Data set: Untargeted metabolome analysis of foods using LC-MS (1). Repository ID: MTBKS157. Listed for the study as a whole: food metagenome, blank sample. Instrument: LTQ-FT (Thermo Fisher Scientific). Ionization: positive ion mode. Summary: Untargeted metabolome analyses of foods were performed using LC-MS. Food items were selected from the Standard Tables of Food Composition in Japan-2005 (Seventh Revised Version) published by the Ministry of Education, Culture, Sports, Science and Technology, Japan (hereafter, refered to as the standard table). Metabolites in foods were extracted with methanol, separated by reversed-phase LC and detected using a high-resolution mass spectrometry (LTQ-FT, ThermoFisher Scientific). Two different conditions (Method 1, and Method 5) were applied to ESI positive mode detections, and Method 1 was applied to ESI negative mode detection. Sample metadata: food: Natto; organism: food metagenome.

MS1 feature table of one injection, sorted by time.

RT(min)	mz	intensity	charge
34.93	663.321	8.3e5	1
34.95	589.302	2.1e6	1
34.97	245.186	2.7e6	1
35.04	245.186	3.7e6	1
35.04	659.325	1.4e6	1
35.04	559.345	9.7e5	1
35.08	836.380	8.2e5	1
35.13	366.202	1.5e6	1
35.13	1121.515	8.5e5	1
35.20	328.223	1.9e6	1
35.20	897.422	1.8e6	1
35.22	671.373	3.6e6	-
35.25	501.311	9.0e6	-
35.25	999.611	2.3e6	1
35.25	827.525	9.5e5	1
35.27	1035.550	2.4e6	1
35.27	947.434	1.4e6	1
35.27	457.216	9.4e5	2
35.27	913.427	9.2e5	1
35.30	518.277	1.2e7	2
35.36	318.202	1.1e6	1
35.39	602.315	1.2e6	-
35.41	295.165	4.1e6	1
35.41	659.326	9.9e5	1
35.43	360.213	2.1e6	1
35.48	897.422	1.6e6	1
35.48	263.142	1.3e6	1
35.48	683.373	1.2e6	1
35.48	836.380	9.3e5	1
35.50	671.373	5.6e6	1
35.50	575.299	1.8e6	2
35.54	762.444	9.2e5	1
35.57	500.307	9.2e7	1
35.57	999.610	7.9e6	1
35.64	417.271	1.2e6	1
35.66	819.375	9.7e5	1
35.66	1033.451	9.3e5	1
35.69	947.434	1.2e6	1
35.69	435.224	1.1e6	1
35.71	425.235	1.5e6	2
35.73	393.237	1.9e6	2
35.73	359.229	9.1e5	1
35.76	487.933	2.2e6	3
35.76	731.397	1.5e6	2
35.76	329.150	1.1e6	1
35.78	615.335	3.3e6	1
35.82	288.192	2.1e6	-
35.82	561.288	1.5e6	1
35.82	276.134	1.0e6	-
35.84	683.372	3.9e6	1
35.84	602.315	2.2e6	1
35.91	1122.499	1.5e6	1
35.93	646.305	1.5e6	-
35.93	245.186	1.4e6	-
35.98	701.345	1.0e6	1
35.98	377.182	8.5e5	1
36.00	265.154	2.1e6	1
36.00	351.176	1.9e6	2
36.00	616.331	1.2e6	1
36.00	488.272	9.8e5	1
36.02	491.225	2.5e6	1
36.02	302.207	1.6e6	-
36.02	605.268	1.1e6	1
36.02	346.197	9.6e5	1
36.02	536.308	8.9e5	-
36.02	683.409	8.0e5	1
36.04	449.203	1.9e6	1
36.04	819.374	9.3e5	1
36.06	245.186	3.2e6	-
36.06	474.256	8.3e5	1
36.08	265.155	2.7e6	-
36.08	445.266	1.2e6	1
36.15	392.218	1.8e6	1
36.22	508.751	1.8e6	2
36.24	555.350	3.7e6	1
36.24	334.140	8.8e5	1
36.24	976.428	8.2e5	1
36.28	646.305	1.6e6	1
36.28	532.262	1.1e6	1
36.31	537.267	1.2e6	1
36.35	245.186	2.2e7	1
36.35	489.364	6.2e6	1
36.40	568.801	1.6e6	2
36.47	571.345	1.3e6	1
36.49	536.308	1.7e6	1
36.63	245.186	9.5e6	-
36.65	1017.482	1.8e6	1
36.65	734.340	8.2e5	1
36.67	774.295	3.2e6	1
36.67	334.176	3.0e6	1
36.72	699.356	1.1e6	2
36.74	670.376	1.6e7	1
36.74	543.314	1.0e6	1
36.77	589.319	2.1e6	1
36.79	1234.584	8.8e5	1
36.81	509.243	5.5e6	2
36.84	789.866	8.9e5	1
36.86	431.287	9.1e5	1
36.88	557.366	4.0e6	1
36.88	553.335	9.0e5	1
